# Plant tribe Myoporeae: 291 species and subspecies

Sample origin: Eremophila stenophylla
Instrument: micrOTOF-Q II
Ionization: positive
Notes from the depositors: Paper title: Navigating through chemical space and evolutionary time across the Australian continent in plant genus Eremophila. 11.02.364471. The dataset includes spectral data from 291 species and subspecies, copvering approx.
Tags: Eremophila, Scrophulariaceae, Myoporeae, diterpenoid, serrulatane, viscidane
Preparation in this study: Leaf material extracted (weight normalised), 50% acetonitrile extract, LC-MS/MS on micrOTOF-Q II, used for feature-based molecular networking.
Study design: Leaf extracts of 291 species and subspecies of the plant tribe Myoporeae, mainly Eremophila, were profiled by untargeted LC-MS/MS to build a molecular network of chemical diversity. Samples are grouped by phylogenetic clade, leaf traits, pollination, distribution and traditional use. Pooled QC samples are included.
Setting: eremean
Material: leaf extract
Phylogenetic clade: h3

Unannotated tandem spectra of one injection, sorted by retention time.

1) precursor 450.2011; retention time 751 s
83.0499:11.5
151.0761:9.0
172.0860:4.0
175.0766:3.5
177.0939:26.7
181.0861:12.7
182.0884:12.4
182.1216:4.1
189.0880:3.2
195.0664:7.2
203.1062:68.9
204.1061:11.7
205.0786:5.6
219.1009:15.8
220.0979:7.3
221.1156:100.0
221.2157:4.0
222.1181:10.7
231.0972:5.9
232.1040:7.6
234.1181:3.6
249.1480:3.4
250.1151:4.3
354.1229:4.3
359.1370:8.4

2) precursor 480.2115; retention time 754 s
83.0480:9.0
195.0675:6.2
196.0746:6.1
203.1296:5.1
207.0977:6.4
219.0972:5.3
220.1179:9.8
233.1136:23.1
251.1282:100.0
252.1263:13.9
252.1712:6.1
263.0987:5.9

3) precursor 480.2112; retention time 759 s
83.0482:13.3
181.0822:4.0
195.0638:14.2
196.0662:3.3
207.1017:5.9
220.1070:15.4
221.1126:9.0
233.1179:18.6
234.1170:3.1
251.1283:100.0
252.1345:13.3

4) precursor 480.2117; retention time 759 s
83.0475:14.1
181.0841:4.7
188.0777:3.3
195.0650:21.7
207.0981:6.7
220.1082:19.6
221.1145:6.8
233.1166:21.2
234.1191:5.8
251.1279:100.0
252.1291:16.9

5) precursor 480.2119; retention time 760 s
83.0487:8.7
195.0670:16.7
207.1045:8.6
220.1092:13.9
221.1171:8.3
233.1215:15.6
234.1217:4.2
251.1279:100.0
252.1294:17.3

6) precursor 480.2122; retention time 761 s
83.0482:7.9
181.0833:3.6
195.0661:13.0
196.0675:3.2
202.1007:4.5
207.1021:6.6
220.1083:19.2
233.1158:22.3
233.1856:3.7
234.1188:5.2
251.1288:100.0
252.1297:11.8

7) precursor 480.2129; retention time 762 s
83.0493:7.2
181.0832:3.7
189.0947:4.2
195.0684:14.0
202.1009:3.6
207.0989:7.4
220.1098:11.6
221.1156:5.5
233.1180:17.7
234.1155:3.5
251.1284:100.0
252.1307:13.8
253.1314:3.2

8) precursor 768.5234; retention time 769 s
376.2578:100.0
377.2606:34.4
378.2735:3.7
393.2846:71.4
393.4235:4.4
394.2848:29.4
395.2845:5.1

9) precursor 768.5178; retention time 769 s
376.2581:100.0
377.2614:21.1
393.2850:73.6
394.2866:20.5

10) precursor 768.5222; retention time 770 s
376.2590:100.0
377.2607:23.6
393.2845:65.6
394.2838:20.0

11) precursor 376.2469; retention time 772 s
125.0730:5.9
126.0578:6.5
208.1414:4.6
209.1284:39.1
210.1198:5.5
218.1305:6.3
275.1732:15.4
276.1767:10.7
292.2022:81.4
293.1896:85.7
294.1914:11.9
302.1868:100.0
303.1878:31.1
304.1987:7.0
358.2525:13.7

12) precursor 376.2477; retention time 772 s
125.0677:7.1
126.0581:8.0
208.1462:12.7
209.1262:41.6
210.1243:4.8
218.1357:6.9
219.1077:7.5
275.1810:12.7
292.2017:64.7
293.1870:75.0
294.1870:12.3
302.1864:100.0
303.1902:13.3
303.2797:4.6
358.2571:8.9
359.2559:5.6

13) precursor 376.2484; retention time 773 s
125.0698:5.4
208.1458:5.4
209.1263:31.3
209.1585:14.1
210.1232:5.7
218.1336:7.2
219.1145:7.6
220.1093:5.3
274.1932:5.2
275.1709:17.1
292.2009:88.7
293.1886:61.2
294.1830:14.1
295.1951:4.3
302.1854:100.0
302.2917:5.7
303.1842:16.6
358.2504:18.8

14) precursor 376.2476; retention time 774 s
191.1111:7.2
208.1456:4.5
209.1295:56.4
210.1211:8.6
218.1410:6.0
219.1084:5.0
275.1808:10.1
291.2069:4.9
292.1995:82.3
292.3285:5.7
293.1911:51.3
294.1974:10.0
302.1868:100.0
302.3036:5.1
303.1915:17.1
304.2054:6.0
341.1926:4.6
343.2211:5.4
358.2516:20.4

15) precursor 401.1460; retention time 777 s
151.0753:44.9
165.0554:53.6
174.0708:9.8
175.0718:9.1
179.0710:10.0
189.0901:36.6
201.0887:18.8
203.0711:15.7
215.0731:23.7
245.0826:12.5
282.0890:7.6
292.1045:10.5
297.0814:14.1
304.1158:8.1
307.1304:12.3
312.1003:100.0
312.1888:8.2
313.1029:44.6
314.1077:10.8
320.0982:9.4
325.1044:8.6
325.1874:7.6
334.1232:9.5
335.1292:11.1
350.1124:7.8
353.1521:10.2
365.1402:13.7
383.1426:8.3

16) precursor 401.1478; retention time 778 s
136.0537:4.3
151.0749:28.6
165.0537:51.0
166.0566:8.2
174.0639:6.9
188.0769:5.0
189.0901:24.5
190.0925:4.5
191.0749:8.0
201.0892:11.6
203.0699:18.7
215.0712:7.6
231.0963:5.5
282.0895:7.9
297.0757:11.6
298.0833:7.7
308.0976:4.9
312.0984:100.0
313.1073:19.6
314.1054:5.0
325.1137:10.2
334.1196:15.8
335.1317:14.6
338.1161:5.3
350.1125:5.0
353.1341:5.9
365.1347:16.2
366.1505:9.1

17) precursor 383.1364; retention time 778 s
151.0752:86.9
165.0574:78.5
188.0823:12.9
189.0903:13.4
201.0921:24.5
203.1116:19.6
215.0710:34.5
231.0980:13.8
245.0857:19.7
282.0879:26.9
292.1058:17.6
297.0706:20.8
298.0836:14.1
307.1391:14.0
312.1006:100.0
313.1039:47.5
314.1144:16.8
319.0986:22.0
322.1158:18.9
323.1186:12.9
325.1013:19.1
333.1122:15.3
334.1167:43.3
335.1233:23.0
338.1104:22.8
350.1179:29.7
353.1619:14.1
365.1445:50.4

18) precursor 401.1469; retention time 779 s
136.0492:4.8
151.0761:27.6
165.0550:45.3
166.0574:7.3
174.0666:4.6
175.0762:3.9
179.0717:3.9
189.0911:22.1
201.0893:16.7
203.0729:12.8
215.0710:8.2
217.0860:5.6
231.1045:4.7
245.0790:4.8
282.0852:7.0
297.0763:14.5
298.0813:5.9
303.0995:4.3
312.0986:100.0
313.1044:34.2
314.1066:4.3
325.1094:10.5
334.1184:17.9
335.1249:15.0
350.1180:8.6
353.1411:8.1
365.1394:15.5
383.1443:4.1

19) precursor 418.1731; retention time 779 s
81.0348:7.9
151.0751:100.0
152.0778:11.6
165.0549:87.6
166.0543:6.9
175.0744:14.3
177.0901:14.8
181.0475:9.3
189.0908:72.2
190.0981:9.5
191.0728:13.1
201.0921:18.6
203.0725:92.6
204.0747:14.1
215.0688:32.5
217.0900:9.3
219.1011:10.3
233.0792:27.1
234.0808:6.8
245.0806:11.8
263.0942:8.4
312.1011:18.6
313.1043:8.7
334.1167:9.3
335.1295:7.3
353.1388:18.8
365.1389:20.6
383.1522:7.1

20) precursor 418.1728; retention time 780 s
81.0361:7.0
151.0757:90.1
152.0805:6.7
165.0550:93.8
166.0574:7.4
175.0771:13.3
177.0923:18.0
181.0509:8.0
189.0920:74.9
190.0920:12.1
191.0698:13.7
201.0916:25.5
203.0707:100.0
204.0759:13.1
215.0676:24.4
217.0876:12.1
219.1030:11.8
233.0795:25.2
234.0881:9.4
245.0812:11.3
263.0874:8.3
312.0952:20.2
313.1035:22.8
334.1211:9.0
335.1321:10.4
353.1377:28.6
354.1372:8.8
365.1421:24.7

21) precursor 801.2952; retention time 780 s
151.0749:11.8
165.0542:12.7
189.0904:22.3
203.0708:24.6
204.0746:3.3
215.0713:3.4
219.1011:25.5
231.0992:3.4
233.0805:46.5
234.0846:6.8
245.0791:5.2
249.1131:38.3
250.1147:5.9
263.0910:94.2
264.0975:13.7
312.0980:23.3
313.1062:9.2
353.1396:9.0
365.1367:23.2
366.1390:3.7
383.1476:100.0
384.1518:22.1
401.1577:8.1

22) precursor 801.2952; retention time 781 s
151.0753:11.7
165.0553:9.4
189.0915:18.3
201.0906:3.7
203.0707:29.4
204.0770:5.0
215.0697:5.3
219.1007:20.5
220.1060:3.7
231.1025:5.9
233.0816:46.1
234.0831:6.8
245.0829:3.3
249.1126:38.5
250.1162:7.8
263.0915:89.4
264.0963:13.3
312.0997:21.1
313.1050:9.6
353.1375:8.1
365.1383:21.2
366.1484:3.9
383.1472:100.0
384.1529:23.7
401.1609:9.2

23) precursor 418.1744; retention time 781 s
81.0345:7.7
151.0753:100.0
152.0764:12.3
161.0578:7.6
165.0551:85.0
174.0684:14.8
175.0779:11.3
177.0922:12.7
189.0898:64.1
190.0923:7.3
191.0714:13.9
201.0915:16.3
203.0710:86.2
204.0733:15.8
215.0720:26.2
216.0763:6.8
217.0878:18.7
219.1042:10.8
233.0833:24.5
245.0770:10.9
263.0892:8.1
312.1020:23.3
313.1036:11.1
325.1063:7.8
334.1138:7.7
335.1244:9.3
353.1385:24.3
365.1394:14.5

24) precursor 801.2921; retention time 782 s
151.0761:9.0
165.0560:13.9
189.0916:20.0
201.0944:4.3
203.0708:32.7
204.0781:4.2
215.0695:5.2
219.1009:25.1
220.1052:3.4
231.1002:4.9
233.0812:49.3
234.0859:7.3
245.0787:3.4
249.1120:47.3
250.1132:7.0
263.0915:97.8
264.0938:12.2
312.0999:21.6
313.1039:9.8
353.1357:9.4
365.1381:23.9
366.1402:5.9
383.1479:100.0
384.1525:20.4
385.1517:3.8
401.1536:7.4

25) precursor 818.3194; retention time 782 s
165.0549:3.7
189.0929:3.6
203.0719:5.9
219.1027:5.0
233.0807:13.6
234.0805:3.1
249.1117:39.1
250.1147:7.8
263.0907:100.0
264.0935:11.3
312.1040:3.8
365.1381:3.8
383.1472:64.8
384.1517:15.3
401.1596:34.2
402.1645:9.3
418.1833:13.1
419.1850:4.6
420.1282:3.4

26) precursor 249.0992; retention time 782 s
115.0484:3.1
129.0757:5.5
130.0739:3.1
131.0471:3.2
157.0681:6.8
158.0701:18.0
159.0455:9.3
166.0723:3.2
174.0667:87.3
175.0723:6.9
188.0787:4.6
189.0905:100.0
190.0929:11.3
191.0930:3.1
201.0930:27.2
202.0920:5.8

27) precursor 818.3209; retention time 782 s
189.0933:3.2
203.0709:6.8
219.1010:10.0
233.0809:16.9
249.1113:50.7
250.1205:5.8
263.0922:100.0
264.0965:13.5
312.1009:4.7
365.1355:6.2
383.1498:79.7
384.1510:18.1
401.1592:33.1
402.1607:9.9
418.1879:14.5
419.1966:4.3

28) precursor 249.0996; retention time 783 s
79.0564:3.4
95.0180:4.0
105.0679:3.7
109.1047:3.3
129.0731:4.1
143.0488:3.4
157.0641:5.7
158.0726:18.4
159.0452:17.1
159.0778:7.4
173.0552:4.7
174.0683:95.2
174.1427:4.5
175.0742:12.5
185.1612:4.2
186.0664:8.2
189.0902:100.0
190.0934:9.8
201.0928:48.9
202.0915:10.7
207.1027:4.0

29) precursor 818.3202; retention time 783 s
165.0520:5.4
203.0697:5.7
219.1001:5.3
231.1033:3.5
233.0842:14.1
249.1114:39.2
250.1145:6.1
263.0920:100.0
264.0944:18.1
312.1037:4.5
365.1348:8.2
383.1502:80.5
384.1515:14.4
401.1573:36.0
402.1558:11.4
418.1868:14.7
419.1866:5.3
420.1299:3.3

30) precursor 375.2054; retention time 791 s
67.0542:20.4
83.0475:40.7
95.0486:100.0
95.0867:11.1
96.0488:17.7
113.1019:10.8
121.0741:10.9
173.1497:9.7
189.0834:18.6
191.1442:26.1
192.1460:15.7
201.0924:13.5
201.1245:50.5
203.1493:9.5
207.1324:11.9
209.1249:11.7
213.1198:19.9
233.1520:15.0
269.1853:14.4
275.1773:13.3
292.1961:16.4
293.1812:20.8
297.1817:9.7
298.1848:12.4
302.1860:35.9
315.1938:25.4
315.2434:21.7
316.1878:11.3

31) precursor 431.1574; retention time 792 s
81.0339:13.4
165.0567:93.3
166.0596:21.4
173.0574:11.3
175.0761:12.4
181.0869:74.2
187.0739:15.1
203.0699:100.0
204.0802:35.9
205.0831:16.8
207.1011:11.3
215.0686:46.6
217.0859:22.8
219.1013:86.9
220.1061:13.2
231.1023:25.0
233.0797:15.6
233.1143:11.9
245.0797:12.7
261.1129:14.3
342.1102:53.8
343.1142:18.3
352.1317:10.6
355.1162:13.2
364.1311:24.1
365.1379:11.0
383.1553:11.6
395.1482:30.0

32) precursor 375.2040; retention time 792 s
67.0495:12.5
83.0487:60.6
95.0490:100.0
95.0850:9.8
113.0962:14.0
121.0974:9.0
123.1167:9.0
135.0767:9.6
149.0993:8.5
161.1321:7.7
163.1505:9.2
177.0857:12.1
177.1229:18.2
189.1202:9.6
191.1429:23.5
192.1493:10.0
193.1544:11.2
201.1274:68.0
203.1479:10.9
211.1160:8.8
231.1469:8.3
241.1969:10.6
259.2125:8.6
292.2080:7.9
293.1898:11.9
302.1908:18.1
315.1934:38.3
316.1976:12.8

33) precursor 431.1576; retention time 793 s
81.0335:12.4
165.0544:100.0
166.0592:19.1
175.0723:10.4
181.0853:79.8
182.0881:10.3
203.0706:91.0
204.0763:39.4
205.0834:10.2
207.1001:9.8
215.0717:38.0
217.0851:15.7
219.1015:83.2
220.1051:12.8
231.1026:29.3
233.0808:10.8
233.1142:13.6
245.0824:9.5
249.1138:9.8
261.1114:13.1
342.1100:52.2
343.1148:19.0
352.1309:10.3
355.1139:9.7
364.1329:16.8
365.1325:11.8
383.1540:13.6
395.1485:29.2

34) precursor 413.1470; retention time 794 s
165.0545:100.0
166.0604:29.2
179.0629:13.9
181.0862:92.8
203.0685:20.0
215.0692:44.5
217.0837:16.8
219.1022:18.6
231.0998:30.5
245.0783:17.8
261.1283:14.3
312.1004:19.6
321.1030:16.4
327.0841:19.2
342.1122:84.2
343.1139:40.4
349.1024:27.8
352.1362:30.1
353.1317:15.6
355.1214:21.8
363.1216:15.8
364.1318:61.2
365.1311:33.8
368.1260:40.8
380.1255:33.8
383.1466:19.3
395.1535:54.4
396.1539:18.6

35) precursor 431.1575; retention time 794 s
81.0329:10.2
165.0545:92.0
166.0606:14.6
175.0747:10.6
181.0861:79.5
182.0881:10.8
191.0723:10.2
203.0703:100.0
204.0759:45.7
205.0853:11.4
215.0708:38.9
217.0856:15.6
219.1010:90.1
220.1027:12.9
231.1022:26.6
233.0790:14.1
233.1150:12.0
245.0786:11.0
261.1124:12.9
342.1093:66.8
343.1122:24.8
352.1298:10.7
355.1207:10.8
364.1289:26.6
365.1313:13.0
368.1263:11.2
383.1498:16.3
395.1489:32.1

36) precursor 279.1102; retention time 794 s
95.0870:6.5
113.0924:10.1
121.0602:6.0
128.0617:12.1
143.0507:5.5
145.0711:6.6
155.0618:5.4
159.0795:10.4
173.0583:5.7
187.0758:16.1
188.0817:97.5
189.0547:24.7
189.0866:20.6
190.0903:6.6
198.0702:7.3
202.0498:6.2
202.0974:14.9
204.0779:100.0
205.0780:21.3
216.1153:6.1
218.0995:14.1
219.1019:90.6
220.1058:11.9
231.1011:52.9
232.1083:18.4
261.1108:6.3

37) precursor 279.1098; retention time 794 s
113.1010:5.7
130.9254:3.8
145.0673:14.1
159.0773:7.9
166.0613:3.4
184.0467:4.0
187.0685:3.5
188.0836:83.4
189.0576:17.0
189.0857:24.5
190.0538:3.3
198.0722:3.5
201.0535:6.4
202.1005:4.8
203.0719:6.1
204.0783:100.0
205.0791:20.7
216.0762:4.2
217.0835:4.0
218.1037:7.0
219.0995:75.7
220.1091:4.5
221.1030:3.8
231.1038:41.1
232.1015:10.7
249.1524:5.4

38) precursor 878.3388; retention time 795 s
203.0690:4.4
219.1019:5.1
233.0801:10.1
249.1083:3.7
263.0917:41.1
264.0965:7.0
279.1239:34.0
280.1264:5.0
342.1060:3.3
395.1483:3.3
413.1589:55.0
414.1617:14.7
415.1679:3.7
431.1715:100.0
432.1709:20.8
448.1996:7.6

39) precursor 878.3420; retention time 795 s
203.0701:4.5
219.0998:4.8
233.0796:9.1
249.1130:4.4
263.0911:41.2
264.0937:7.8
279.1234:34.7
280.1253:6.3
395.1530:3.4
413.1594:54.2
414.1638:12.7
431.1693:100.0
432.1737:24.0
448.1973:5.1

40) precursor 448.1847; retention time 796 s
81.0343:9.4
165.0546:100.0
166.0576:10.2
175.0736:12.0
181.0474:8.2
181.0860:64.1
182.0912:10.9
203.0706:94.7
204.0773:32.0
205.0822:10.6
207.1031:10.4
215.0720:28.0
217.0891:19.3
219.1010:65.8
220.1033:12.4
231.1014:17.9
233.0836:26.3
235.0910:8.1
245.0794:14.3
249.1139:9.1
261.1111:11.2
263.0983:10.3
342.1115:14.6
343.1113:9.2
364.1312:9.7
383.1439:28.1
395.1496:17.0
413.1631:8.3

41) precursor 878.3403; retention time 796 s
219.1008:6.4
233.0802:10.5
249.1130:3.1
263.0924:42.2
264.0938:7.4
279.1236:33.4
280.1244:8.3
395.1494:3.5
413.1595:48.3
414.1599:11.1
431.1707:100.0
432.1761:22.5
433.1809:3.6
448.1942:5.9

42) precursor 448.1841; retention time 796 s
81.0331:9.5
165.0552:77.6
166.0601:9.2
175.0735:14.8
181.0855:81.2
189.0546:12.2
191.0676:16.8
203.0710:100.0
204.0759:27.5
205.0832:12.8
207.1024:12.1
215.0688:30.9
217.0856:23.7
219.0997:92.9
220.1068:11.9
231.0982:20.9
233.0784:29.2
233.1178:19.5
245.0872:14.8
249.1133:10.9
261.1170:9.3
263.0919:12.7
342.1089:25.0
343.1085:8.6
364.1371:14.4
383.1463:25.2
395.1483:32.9
413.1582:14.3

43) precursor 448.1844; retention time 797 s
165.0545:86.5
166.0585:9.5
175.0753:15.6
181.0872:78.5
182.0880:7.8
187.0768:7.9
189.0554:13.9
191.0709:11.6
203.0722:100.0
204.0750:25.9
205.0853:12.9
207.1038:11.3
215.0713:29.8
217.0850:21.0
219.1016:84.7
220.1045:16.5
231.1059:18.4
233.0846:27.2
245.0830:17.8
249.1099:8.5
249.1435:8.4
263.0931:10.1
342.1073:17.0
343.1106:11.0
364.1266:9.9
383.1478:20.9
395.1558:20.3
413.1574:10.0

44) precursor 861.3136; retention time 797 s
165.0555:4.4
181.0849:7.0
203.0717:9.1
204.0768:3.2
219.1025:16.5
233.0821:27.9
249.1110:10.9
263.0911:57.1
264.0952:9.7
279.1231:52.8
280.1269:12.0
342.1086:12.2
343.1153:4.8
383.1507:4.2
393.2306:5.4
394.2262:3.8
395.1488:12.2
413.1601:100.0
414.1641:25.6
415.1738:4.1
431.1712:33.1
432.1716:9.6
433.2189:13.1

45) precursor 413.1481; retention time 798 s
165.0565:87.0
166.0584:29.9
181.0872:100.0
203.0743:22.4
215.0682:69.9
217.0864:14.8
231.1023:36.8
261.1120:28.7
312.1008:33.1
322.1185:16.8
327.0859:19.8
333.1120:17.6
334.1192:15.7
342.1118:57.0
343.1155:37.8
349.1088:24.7
350.1119:13.3
352.1277:27.8
353.1296:16.1
355.1226:27.6
364.1303:68.6
365.1302:33.1
368.1250:37.4
369.1176:16.0
380.1240:19.9
383.1489:25.6
395.1464:75.0
396.1510:25.9

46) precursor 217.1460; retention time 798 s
103.0531:18.6
105.0689:36.5
116.0648:15.2
129.0694:14.7
133.1030:19.3
143.1105:17.7
144.0572:24.3
145.0678:54.5
147.0789:24.0
147.1186:12.8
157.0296:13.0
158.0988:12.2
159.0800:27.7
159.1140:16.1
160.0887:41.2
161.0586:14.1
161.0924:11.9
173.0625:52.7
174.0732:11.1
175.1129:44.0
185.1373:15.7
187.1099:17.6
188.0858:100.0
189.0539:92.6
201.1331:45.6
202.1336:81.3
203.1336:22.2
204.0801:13.6

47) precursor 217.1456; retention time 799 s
81.0706:11.6
105.0710:21.8
115.0529:18.3
119.0859:12.8
133.0678:17.5
143.0481:14.2
143.0846:11.2
145.0627:53.4
147.0849:11.3
157.1015:25.5
159.0789:32.8
159.1186:20.4
160.0875:29.7
161.0630:10.8
172.1016:12.4
173.0581:41.0
174.0632:9.9
174.1018:20.1
175.1116:46.9
176.1105:11.0
185.1321:30.1
188.0832:78.3
189.0542:67.0
201.1264:70.8
202.1381:100.0
203.1335:32.1
203.1763:12.1
204.0763:15.0

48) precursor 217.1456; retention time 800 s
93.0712:21.1
105.0667:15.2
107.0860:15.4
117.0700:12.4
119.0824:21.9
124.9823:13.6
129.0732:14.0
133.0975:26.7
145.0621:36.0
145.0958:38.3
157.0269:19.0
159.0791:55.5
159.1118:19.7
160.0848:50.0
161.0622:12.7
161.0910:21.3
173.0586:30.5
174.0712:13.1
175.1097:31.0
176.1327:20.6
187.1212:17.7
188.0844:56.6
189.0549:66.1
201.1239:79.2
201.2426:13.1
202.1358:100.0
203.1392:13.6
204.0784:17.2

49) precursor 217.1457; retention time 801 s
69.0669:10.1
81.0724:13.9
91.0537:10.6
93.0714:12.9
105.0670:11.0
109.1004:26.0
117.0650:20.5
131.1009:12.5
133.1041:13.7
145.0666:21.1
147.0818:12.5
157.0997:16.7
159.0809:27.3
159.1154:28.5
160.0874:36.6
161.0669:15.9
173.0635:34.2
174.1013:16.9
175.1084:15.2
185.1331:20.3
187.1188:11.0
188.0861:39.3
189.0568:58.1
201.1237:39.5
202.1363:100.0
203.1333:15.9
203.1648:11.4
204.0768:11.6

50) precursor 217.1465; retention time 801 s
105.0686:20.1
107.0543:12.4
119.0875:13.5
133.0631:15.4
133.1014:13.5
142.0763:16.5
144.0579:19.8
144.0913:13.1
145.0636:55.9
157.1034:13.8
158.0982:15.4
159.0819:21.9
159.1199:20.3
160.0870:24.5
161.0918:24.7
171.1120:14.9
173.0583:33.3
175.1132:47.5
185.1281:17.7
188.0872:19.8
189.0648:36.6
201.1315:35.9
202.1362:100.0

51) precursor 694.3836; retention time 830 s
71.0459:5.1
81.0709:6.7
97.0242:8.9
109.1000:4.8
123.1165:4.2
127.0387:6.6
137.0934:4.6
145.0486:11.2
149.1276:5.5
163.0608:34.3
163.1447:8.0
165.1178:4.9
173.1294:7.8
177.1590:5.1
180.0927:4.1
187.1530:5.5
243.2125:18.6
261.2189:61.5
262.2250:14.2
263.2126:4.1
279.3021:4.4
335.2623:7.0
353.2685:100.0
354.2742:22.4
